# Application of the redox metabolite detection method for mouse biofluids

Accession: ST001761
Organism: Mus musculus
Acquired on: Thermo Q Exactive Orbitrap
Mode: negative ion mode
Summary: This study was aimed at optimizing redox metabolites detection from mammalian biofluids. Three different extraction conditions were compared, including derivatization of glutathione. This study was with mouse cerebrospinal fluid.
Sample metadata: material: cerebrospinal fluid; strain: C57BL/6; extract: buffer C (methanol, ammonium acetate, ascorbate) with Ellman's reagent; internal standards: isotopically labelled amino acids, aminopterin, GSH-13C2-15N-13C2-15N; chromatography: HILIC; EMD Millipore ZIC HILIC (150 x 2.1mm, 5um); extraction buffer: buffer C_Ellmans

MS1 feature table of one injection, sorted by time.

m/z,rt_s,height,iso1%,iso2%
417.053,608,3.3e4,-,-
242.221,608,3.3e4,-,-
164.057,610,2.0e5,-,-
637.051,610,1.0e5,31,-
239.060,610,8.9e4,-,-
301.018,610,8.7e4,-,-
277.018,610,8.3e4,-,-
263.017,610,7.6e4,20,-
366.990,610,7.4e4,-,-
200.974,610,7.3e4,-,-
317.049,610,6.8e4,-,-
655.061,610,5.9e4,32,-
116.035,610,4.7e4,-,-
184.977,610,4.0e4,-,-
119.050,610,3.9e4,-,-
199.098,610,3.5e4,-,-
118.999,610,3.3e4,-,-
83.014,613,4.9e5,-,-
384.051,613,2.0e5,32,-
96.978,613,1.2e5,-,-
343.016,613,7.7e4,-,-
86.033,613,6.4e4,-,-
361.018,613,4.5e4,-,-
365.054,613,4.4e4,-,-
145.124,613,4.1e4,-,-
282.031,613,3.9e4,-,-
298.972,613,3.5e4,-,-
406.993,613,3.4e4,-,-
617.033,613,3.3e4,-,-
276.988,615,5.4e5,-,-
321.985,615,5.0e5,-,-
393.049,615,5.0e5,16,-
138.020,615,4.6e5,-,-
71.014,615,4.1e5,-,-
586.993,615,3.7e5,40,-
210.034,615,3.6e5,-,-
374.042,615,3.5e5,-,-
426.058,615,3.4e5,-,-
207.015,615,3.2e5,-,-
350.976,615,3.1e5,-,-
